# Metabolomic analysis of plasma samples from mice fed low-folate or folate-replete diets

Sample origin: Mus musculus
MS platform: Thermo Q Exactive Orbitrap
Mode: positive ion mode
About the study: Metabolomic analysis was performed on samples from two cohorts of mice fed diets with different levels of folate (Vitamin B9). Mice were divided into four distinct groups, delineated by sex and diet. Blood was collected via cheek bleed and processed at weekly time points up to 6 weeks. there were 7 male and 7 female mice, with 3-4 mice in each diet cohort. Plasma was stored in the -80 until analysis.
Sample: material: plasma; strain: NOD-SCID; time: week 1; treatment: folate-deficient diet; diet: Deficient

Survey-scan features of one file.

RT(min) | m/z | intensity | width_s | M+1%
3.79 | 124.039 | 1.5e5 | 22 | -
3.79 | 434.334 | 1.3e5 | 79 | -
3.79 | 193.109 | 1.3e5 | 13 | -
3.79 | 175.098 | 1.0e5 | 36 | -
3.79 | 195.088 | 9.7e4 | 43 | -
3.79 | 205.108 | 9.1e4 | 37 | -
3.79 | 117.066 | 8.7e4 | 17 | -
3.79 | 191.093 | 8.5e4 | 19 | -
3.81 | 250.051 | 5.0e5 | 71 | -
3.81 | 151.061 | 4.5e5 | 14 | -
3.81 | 212.087 | 4.0e5 | 49 | -
3.81 | 86.096 | 8.2e4 | 17 | -
3.81 | 182.093 | 7.4e4 | 18 | -
3.81 | 801.618 | 7.1e4 | 26 | -
3.83 | 89.618 | 1.4e5 | 7 | -
3.83 | 312.130 | 1.2e5 | 19 | -
3.83 | 128.954 | 1.1e5 | 28 | -
3.83 | 842.736 | 1.0e5 | 10 | -
3.83 | 167.107 | 8.9e4 | 50 | -
3.83 | 122.060 | 8.6e4 | 18 | -
3.83 | 96.064 | 8.0e4 | 28 | -
3.85 | 271.074 | 2.9e5 | 22 | -
3.85 | 127.050 | 9.5e4 | 61 | -
3.85 | 167.034 | 8.1e4 | 20 | -
3.85 | 746.568 | 7.6e4 | 26 | -
3.85 | 280.263 | 7.1e4 | 23 | -
3.87 | 212.110 | 1.2e5 | 22 | -
3.87 | 143.154 | 9.1e4 | 29 | -
3.87 | 116.016 | 8.5e4 | 11 | -
3.89 | 180.088 | 9.2e4 | 22 | -
3.89 | 144.102 | 8.1e4 | 55 | -
3.89 | 253.118 | 7.3e4 | 5 | -
3.91 | 172.043 | 7.6e4 | 27 | -
3.93 | 420.332 | 7.8e4 | 44 | -
3.93 | 195.069 | 7.1e4 | 15 | -
3.95 | 231.134 | 3.0e5 | 36 | -
3.95 | 90.177 | 1.1e5 | 8 | -
3.95 | 282.010 | 1.1e5 | 14 | -
3.97 | 85.076 | 4.3e5 | 8 | -
3.97 | 87.063 | 1.0e5 | 9 | -
3.97 | 256.263 | 8.1e4 | 53 | -
3.97 | 210.113 | 7.7e4 | 21 | -
3.97 | 107.070 | 7.1e4 | 33 | -
3.97 | 244.133 | 7.1e4 | 31 | -
3.99 | 114.091 | 8.9e5 | 216 | -
3.99 | 97.076 | 1.8e5 | 64 | -
3.99 | 209.102 | 1.7e5 | 31 | -
3.99 | 138.103 | 1.3e5 | 40 | -
3.99 | 250.988 | 1.1e5 | 80 | -
3.99 | 123.066 | 9.2e4 | 25 | -
3.99 | 168.113 | 8.1e4 | 92 | -
4.01 | 169.061 | 5.8e5 | 26 | -
4.01 | 188.165 | 1.8e5 | 30 | -
4.01 | 160.076 | 1.3e5 | 14 | -
4.01 | 256.118 | 1.1e5 | 24 | -
4.01 | 229.199 | 8.4e4 | 40 | -
4.01 | 768.551 | 7.7e4 | 18 | -
4.01 | 208.097 | 7.2e4 | 15 | -
4.03 | 120.066 | 1.4e5 | 15 | -
4.03 | 356.041 | 1.1e5 | 7 | -
4.03 | 91.971 | 9.2e4 | 45 | -
4.03 | 254.102 | 8.3e4 | 20 | -
4.05 | 253.093 | 4.7e5 | 15 | -
4.05 | 430.380 | 2.0e5 | 18 | -
4.05 | 273.954 | 1.4e5 | 14 | -
4.05 | 874.783 | 1.1e5 | 86 | -
4.05 | 87.062 | 9.6e4 | 6 | -
4.05 | 900.800 | 8.6e4 | 13 | -
4.07 | 85.076 | 5.1e5 | 5 | -
4.07 | 257.980 | 4.6e5 | 14 | -
4.07 | 365.207 | 4.3e5 | 191 | -
4.07 | 151.087 | 1.4e5 | 22 | -
4.07 | 276.180 | 1.2e5 | 26 | -
4.07 | 147.055 | 8.6e4 | 11 | -
4.07 | 100.039 | 8.2e4 | 11 | -
4.07 | 820.583 | 7.5e4 | 30 | -
4.08 | 383.217 | 8.0e5 | 195 | -
4.08 | 313.176 | 3.4e5 | 191 | -
4.08 | 182.081 | 2.6e5 | 22 | -
4.08 | 90.066 | 2.4e5 | 30 | -
4.08 | 84.508 | 2.3e5 | 27 | -
4.08 | 188.071 | 2.1e5 | 15 | -
4.08 | 212.081 | 1.7e5 | 11 | -
4.08 | 89.618 | 1.4e5 | 18 | -
4.08 | 836.410 | 1.3e5 | 33 | -
4.08 | 90.177 | 1.2e5 | 20 | -
4.08 | 133.052 | 1.1e5 | 9 | -
4.08 | 180.102 | 1.0e5 | 80 | -
4.08 | 265.097 | 9.5e4 | 6 | -
4.08 | 318.938 | 9.2e4 | 14 | -
4.08 | 380.173 | 8.7e4 | 26 | -
4.08 | 469.068 | 8.2e4 | 15 | -
4.08 | 239.149 | 7.4e4 | 8 | -
4.08 | 156.042 | 7.4e4 | 8 | -
4.10 | 224.092 | 6.5e5 | 20 | -
4.10 | 261.144 | 1.7e5 | 31 | -
4.10 | 147.044 | 1.2e5 | 18 | -
4.10 | 175.087 | 1.2e5 | 9 | -
4.10 | 139.075 | 1.1e5 | 57 | -
4.10 | 280.162 | 8.9e4 | 15 | -
4.10 | 140.071 | 8.3e4 | 33 | -
4.10 | 174.113 | 8.1e4 | 27 | -
4.12 | 151.098 | 3.2e5 | 5 | -
4.12 | 153.114 | 2.4e5 | 9 | -
4.12 | 111.092 | 2.3e5 | 7 | -
4.12 | 172.072 | 1.3e5 | 30 | -
4.12 | 243.134 | 1.2e5 | 26 | -
4.12 | 255.134 | 1.2e5 | 39 | -
4.12 | 165.055 | 1.0e5 | 20 | -
4.12 | 135.066 | 9.8e4 | 19 | -
4.12 | 178.109 | 8.7e4 | 13 | -
4.12 | 257.165 | 8.0e4 | 37 | -
4.12 | 187.004 | 7.7e4 | 8 | -
4.14 | 400.244 | 3.7e5 | 190 | -
4.14 | 178.086 | 2.8e5 | 21 | -
4.14 | 74.060 | 2.6e5 | 183 | -
4.14 | 137.082 | 2.4e5 | 32 | -
4.14 | 156.102 | 2.1e5 | 32 | -
4.14 | 262.201 | 1.9e5 | 18 | -
4.14 | 136.087 | 1.8e5 | 54 | -
4.14 | 84.056 | 1.6e5 | 14 | -
4.14 | 134.071 | 9.8e4 | 76 | -
4.14 | 226.107 | 8.8e4 | 39 | -
4.14 | 191.093 | 7.6e4 | 20 | -
4.14 | 837.547 | 7.2e4 | 28 | -
4.16 | 197.128 | 5.8e5 | 25 | -
4.16 | 257.149 | 3.8e5 | 194 | -
4.16 | 190.108 | 2.0e5 | 55 | -
4.16 | 876.798 | 1.0e5 | 94 | -
4.16 | 902.814 | 7.1e4 | 25 | -
4.18 | 136.076 | 5.7e5 | 20 | -
4.18 | 384.221 | 2.1e5 | 159 | -
4.18 | 87.063 | 9.4e4 | 18 | -
4.18 | 168.102 | 7.2e4 | 16 | -
4.20 | 128.107 | 1.0e5 | 36 | -
4.20 | 396.916 | 9.0e4 | 64 | -
4.20 | 92.732 | 7.6e4 | 15 | -
4.20 | 139.098 | 7.4e4 | 15 | -
4.22 | 257.113 | 3.5e5 | 23 | -
4.22 | 228.123 | 1.1e5 | 54 | -
4.22 | 218.082 | 1.0e5 | 22 | -
4.22 | 758.496 | 7.6e4 | 43 | -
4.22 | 225.123 | 7.2e4 | 27 | -
4.24 | 112.051 | 3.4e5 | 20 | -
4.24 | 842.735 | 1.2e5 | 18 | -
4.24 | 212.128 | 9.7e4 | 48 | -
4.24 | 140.143 | 9.2e4 | 88 | -
4.24 | 165.077 | 7.2e4 | 44 | -
4.26 | 172.097 | 4.3e5 | 30 | -
4.26 | 103.087 | 2.3e5 | 7 | -
4.26 | 227.103 | 1.4e5 | 33 | -
4.26 | 290.134 | 1.4e5 | 33 | -
4.26 | 189.123 | 9.9e4 | 42 | -
4.26 | 115.095 | 7.7e4 | 26 | -
4.28 | 85.076 | 5.4e5 | 5 | -
4.28 | 161.096 | 9.6e4 | 46 | -
4.28 | 253.180 | 7.6e4 | 14 | -
4.28 | 179.064 | 7.1e4 | 23 | -
4.30 | 154.050 | 1.0e5 | 23 | -
4.30 | 127.087 | 1.0e5 | 82 | -
4.30 | 92.045 | 8.7e4 | 15 | -
4.30 | 212.112 | 8.6e4 | 17 | -
4.32 | 258.108 | 1.5e5 | 18 | -
4.32 | 212.077 | 8.4e4 | 14 | -
4.34 | 168.138 | 2.6e5 | 133 | -
4.34 | 231.124 | 2.2e5 | 99 | -
4.34 | 206.140 | 1.0e5 | 54 | -
4.34 | 166.123 | 8.2e4 | 57 | -
4.36 | 87.175 | 1.2e5 | 18 | -
4.36 | 180.077 | 1.0e5 | 16 | -
4.36 | 115.075 | 1.0e5 | 80 | -
4.36 | 98.060 | 9.3e4 | 19 | -
4.36 | 142.098 | 9.3e4 | 20 | -
4.36 | 213.160 | 8.9e4 | 70 | -
4.36 | 243.149 | 8.2e4 | 35 | -
4.38 | 160.097 | 2.6e5 | 33 | -
4.38 | 117.066 | 7.5e4 | 24 | -
4.40 | 271.092 | 3.0e5 | 19 | -
4.40 | 231.143 | 2.3e5 | 159 | -
4.40 | 212.109 | 1.3e5 | 24 | -
4.40 | 242.113 | 1.0e5 | 21 | -
4.40 | 128.953 | 1.0e5 | 38 | -
4.40 | 456.236 | 9.7e4 | 68 | -
4.40 | 856.580 | 8.7e4 | 16 | -
4.40 | 900.799 | 7.8e4 | 26 | -
4.40 | 154.123 | 7.6e4 | 27 | -
4.42 | 166.097 | 7.7e5 | 259 | -
4.42 | 217.118 | 3.9e5 | 31 | -
4.42 | 176.038 | 1.4e5 | 13 | -
4.42 | 165.102 | 1.1e5 | 24 | -
4.42 | 244.119 | 9.3e4 | 80 | -
4.42 | 193.159 | 8.9e4 | 83 | -
4.44 | 136.062 | 3.0e5 | 17 | -
4.44 | 87.063 | 9.1e4 | 5 | -
4.44 | 186.160 | 8.3e4 | 37 | -
4.44 | 157.097 | 8.1e4 | 17 | -
4.44 | 151.112 | 7.5e4 | 46 | -
4.44 | 838.623 | 7.5e4 | 7 | -
4.44 | 116.016 | 7.3e4 | 25 | -
4.44 | 280.162 | 7.1e4 | 16 | -
4.46 | 164.092 | 2.0e5 | 13 | -
4.46 | 112.076 | 1.3e5 | 38 | -
4.46 | 167.034 | 8.5e4 | 50 | -
4.48 | 212.081 | 1.4e5 | 26 | -
4.48 | 134.027 | 1.0e5 | 13 | -
4.48 | 92.045 | 8.1e4 | 8 | -
4.50 | 273.144 | 9.3e4 | 26 | -
4.52 | 115.087 | 2.3e5 | 13 | -
4.52 | 199.108 | 1.3e5 | 31 | -
4.52 | 87.062 | 9.4e4 | 24 | -
4.52 | 84.620 | 8.7e4 | 10 | -
4.52 | 212.164 | 8.0e4 | 52 | -
4.54 | 158.081 | 3.7e5 | 35 | -
4.54 | 176.153 | 2.8e5 | 18 | -
4.54 | 84.508 | 1.8e5 | 8 | -
4.54 | 210.134 | 1.5e5 | 21 | -
4.54 | 92.045 | 1.1e5 | 6 | -
4.54 | 204.159 | 1.0e5 | 10 | -
4.54 | 152.057 | 9.5e4 | 13 | -
4.54 | 92.732 | 9.3e4 | 14 | -
4.54 | 96.044 | 8.2e4 | 39 | -
4.54 | 176.065 | 7.8e4 | 18 | -
4.54 | 195.113 | 7.7e4 | 13 | -
4.54 | 98.984 | 7.6e4 | 16 | -
4.56 | 202.107 | 6.2e5 | 31 | -
4.56 | 176.098 | 4.5e5 | 27 | -
4.56 | 238.119 | 1.5e5 | 42 | -
4.56 | 196.083 | 1.2e5 | 18 | -
4.58 | 131.053 | 9.4e5 | 24 | 13
4.58 | 242.100 | 6.0e5 | 31 | 12
4.58 | 163.133 | 1.9e5 | 6 | -
4.58 | 212.013 | 1.4e5 | 14 | -
4.58 | 91.971 | 1.1e5 | 44 | -
4.58 | 393.290 | 9.4e4 | 78 | -
4.58 | 791.259 | 7.7e4 | 14 | -
4.60 | 131.034 | 6.8e5 | 26 | -
4.60 | 171.076 | 6.0e5 | 51 | -
4.60 | 138.055 | 4.1e5 | 20 | -
4.60 | 176.081 | 2.7e5 | 27 | -
4.60 | 186.076 | 1.8e5 | 19 | -
4.60 | 222.122 | 1.4e5 | 38 | -
4.60 | 139.042 | 1.2e5 | 14 | -
4.60 | 191.081 | 9.9e4 | 7 | -
4.60 | 126.055 | 8.2e4 | 31 | -
4.62 | 85.076 | 3.4e5 | 8 | -
4.62 | 160.133 | 3.0e5 | 10 | -
4.62 | 296.149 | 2.8e5 | 24 | -
4.62 | 184.097 | 2.4e5 | 38 | -
4.62 | 326.157 | 1.3e5 | 10 | -
4.62 | 192.102 | 1.2e5 | 31 | -
4.62 | 92.045 | 1.1e5 | 6 | -
4.62 | 259.167 | 9.0e4 | 12 | -
4.62 | 119.086 | 8.1e4 | 48 | -
4.62 | 162.112 | 7.1e4 | 24 | -
4.64 | 198.074 | 7.2e5 | 18 | 10
4.64 | 215.139 | 3.6e5 | 46 | -
4.64 | 220.056 | 2.9e5 | 21 | -
4.64 | 114.034 | 2.1e5 | 12 | -
4.64 | 254.069 | 1.5e5 | 30 | -
4.64 | 216.196 | 1.4e5 | 24 | -
4.64 | 186.185 | 1.3e5 | 23 | -
4.64 | 336.193 | 1.1e5 | 48 | -
4.64 | 180.063 | 1.1e5 | 17 | -
4.64 | 836.411 | 1.1e5 | 11 | -
4.64 | 195.088 | 9.4e4 | 24 | -
4.64 | 331.002 | 9.3e4 | 38 | -
4.66 | 117.091 | 7.1e5 | 8 | -
4.66 | 114.062 | 3.1e5 | 14 | -
4.66 | 114.070 | 2.7e5 | 17 | -
4.66 | 125.082 | 2.7e5 | 24 | -
4.66 | 137.082 | 2.0e5 | 8 | -
4.66 | 114.099 | 1.8e5 | 7 | -
4.66 | 324.091 | 1.6e5 | 30 | -
4.66 | 621.063 | 1.4e5 | 30 | -
4.66 | 169.134 | 1.0e5 | 35 | -
4.66 | 89.090 | 9.8e4 | 13 | -
4.66 | 271.166 | 9.7e4 | 27 | -
4.66 | 172.060 | 9.4e4 | 30 | -
4.68 | 176.084 | 7.2e5 | 29 | -
4.68 | 177.089 | 4.0e5 | 25 | -
4.68 | 176.154 | 3.0e5 | 13 | -
4.68 | 124.039 | 2.2e5 | 26 | -
4.68 | 86.071 | 1.7e5 | 16 | -
4.68 | 92.008 | 1.4e5 | 8 | -
4.68 | 208.108 | 1.3e5 | 16 | -
4.68 | 297.159 | 1.3e5 | 38 | -
4.68 | 176.079 | 1.2e5 | 25 | -
4.68 | 387.179 | 1.2e5 | 26 | -
4.68 | 139.098 | 7.4e4 | 11 | -
4.70 | 115.063 | 6.4e5 | 14 | -
4.70 | 227.125 | 5.3e5 | 11 | -
4.70 | 129.104 | 4.1e5 | 6 | -
4.70 | 230.144 | 2.7e5 | 7 | -
4.70 | 137.046 | 2.4e5 | 25 | -
4.70 | 139.067 | 1.3e5 | 13 | -
4.70 | 233.163 | 1.2e5 | 10 | -
4.70 | 289.150 | 1.0e5 | 11 | -
4.70 | 181.097 | 9.1e4 | 11 | -
4.70 | 131.047 | 8.6e4 | 13 | -
4.72 | 325.154 | 8.3e5 | 17 | -
4.72 | 328.172 | 4.2e5 | 17 | -
4.72 | 118.082 | 3.0e5 | 17 | -
4.72 | 85.028 | 2.7e5 | 26 | -
4.72 | 136.048 | 2.2e5 | 12 | -
4.72 | 116.079 | 2.0e5 | 11 | -
4.72 | 289.047 | 1.3e5 | 16 | -
4.72 | 137.071 | 8.4e4 | 42 | -
4.72 | 200.128 | 7.9e4 | 12 | -
4.74 | 163.098 | 1.9e5 | 24 | -
4.74 | 152.082 | 1.5e5 | 38 | -
4.74 | 154.098 | 1.4e5 | 10 | -
4.74 | 193.108 | 1.1e5 | 15 | -
4.74 | 412.209 | 1.1e5 | 8 | -
4.74 | 170.093 | 1.0e5 | 54 | -
4.74 | 205.108 | 8.7e4 | 30 | -
4.74 | 92.732 | 8.5e4 | 8 | -
4.74 | 120.056 | 7.2e4 | 12 | -
4.74 | 121.028 | 7.2e4 | 14 | -
4.76 | 339.141 | 7.7e5 | 12 | -
4.76 | 114.098 | 2.0e5 | 13 | -
4.76 | 138.066 | 1.7e5 | 148 | -
4.76 | 179.093 | 1.6e5 | 24 | -
4.76 | 117.119 | 1.2e5 | 11 | -
4.76 | 220.033 | 1.1e5 | 10 | -
4.76 | 251.000 | 8.2e4 | 11 | -
4.76 | 168.077 | 8.0e4 | 12 | -
4.76 | 87.055 | 7.1e4 | 10 | -
4.78 | 117.091 | 7.0e5 | 23 | -
4.78 | 342.160 | 3.9e5 | 12 | 24
4.78 | 621.564 | 1.8e5 | 13 | -
4.78 | 217.014 | 1.5e5 | 16 | -
4.78 | 87.510 | 1.5e5 | 17 | -
4.78 | 292.065 | 9.6e4 | 8 | -
4.80 | 451.157 | 2.8e5 | 12 | -
4.80 | 208.072 | 2.1e5 | 18 | -
4.80 | 87.175 | 1.3e5 | 10 | -
4.80 | 88.039 | 1.2e5 | 13 | -
4.80 | 405.200 | 1.0e5 | 13 | -
4.80 | 142.097 | 1.0e5 | 25 | -
4.80 | 228.232 | 8.4e4 | 10 | -
4.82 | 193.083 | 2.4e5 | 10 | -
4.82 | 176.029 | 1.8e5 | 15 | -
4.82 | 437.170 | 1.7e5 | 13 | -
4.82 | 116.034 | 1.7e5 | 21 | -
4.82 | 92.008 | 1.5e5 | 14 | -
4.82 | 130.065 | 1.2e5 | 23 | -
4.82 | 206.140 | 1.1e5 | 30 | -
4.82 | 148.087 | 1.0e5 | 113 | -
4.84 | 116.071 | 5.8e5 | 26 | -
4.84 | 90.066 | 2.1e5 | 8 | -
4.84 | 109.076 | 1.1e5 | 10 | -
4.84 | 277.199 | 9.7e4 | 122 | -
4.84 | 126.091 | 9.0e4 | 8 | -
4.86 | 746.605 | 1.3e5 | 12 | -
4.86 | 175.090 | 1.3e5 | 64 | -
4.86 | 92.732 | 7.3e4 | 5 | -
4.88 | 85.076 | 1.0e6 | 5 | -
4.88 | 103.087 | 3.3e5 | 10 | -
4.88 | 166.107 | 2.9e5 | 14 | -
4.88 | 245.095 | 2.6e5 | 24 | -
4.88 | 248.064 | 2.1e5 | 15 | -
4.88 | 84.508 | 1.9e5 | 18 | -
4.88 | 140.082 | 1.8e5 | 39 | -
4.88 | 120.075 | 1.7e5 | 20 | -
4.88 | 171.063 | 1.6e5 | 13 | -
4.88 | 621.063 | 1.4e5 | 18 | -
4.88 | 156.102 | 1.3e5 | 44 | -
4.88 | 237.087 | 1.2e5 | 20 | -
4.88 | 248.186 | 1.2e5 | 10 | -
4.88 | 176.071 | 1.2e5 | 21 | -
4.88 | 92.045 | 1.2e5 | 14 | -
4.88 | 136.076 | 1.1e5 | 15 | -
4.88 | 163.076 | 1.0e5 | 7 | -
4.88 | 393.290 | 9.4e4 | 15 | -
4.88 | 416.028 | 9.4e4 | 15 | -
4.88 | 212.077 | 8.5e4 | 10 | -
4.88 | 856.580 | 8.0e4 | 7 | -
4.90 | 144.138 | 8.4e5 | 17 | -
4.90 | 181.053 | 6.2e5 | 15 | -
4.90 | 149.081 | 4.9e5 | 14 | -
4.90 | 87.175 | 1.4e5 | 5 | -
4.90 | 204.196 | 8.8e4 | 14 | -
4.90 | 820.582 | 8.7e4 | 48 | -
4.92 | 154.044 | 2.4e5 | 20 | -
4.92 | 212.109 | 1.5e5 | 11 | -
4.92 | 87.062 | 1.3e5 | 21 | -
4.92 | 702.561 | 9.6e4 | 17 | -
4.92 | 134.071 | 8.6e4 | 13 | -
4.92 | 185.092 | 7.8e4 | 9 | -
4.94 | 152.047 | 6.1e5 | 23 | -
4.94 | 241.154 | 4.8e5 | 36 | 18
4.94 | 113.060 | 2.7e5 | 19 | -
4.94 | 163.042 | 2.2e5 | 21 | -
4.94 | 90.177 | 1.2e5 | 24 | -
4.94 | 170.118 | 8.9e4 | 11 | -
4.94 | 74.068 | 7.9e4 | 54 | -
4.96 | 120.076 | 4.3e5 | 9 | -
4.96 | 158.118 | 3.7e5 | 20 | -
4.96 | 119.073 | 2.5e5 | 17 | -
4.96 | 84.508 | 2.4e5 | 6 | -
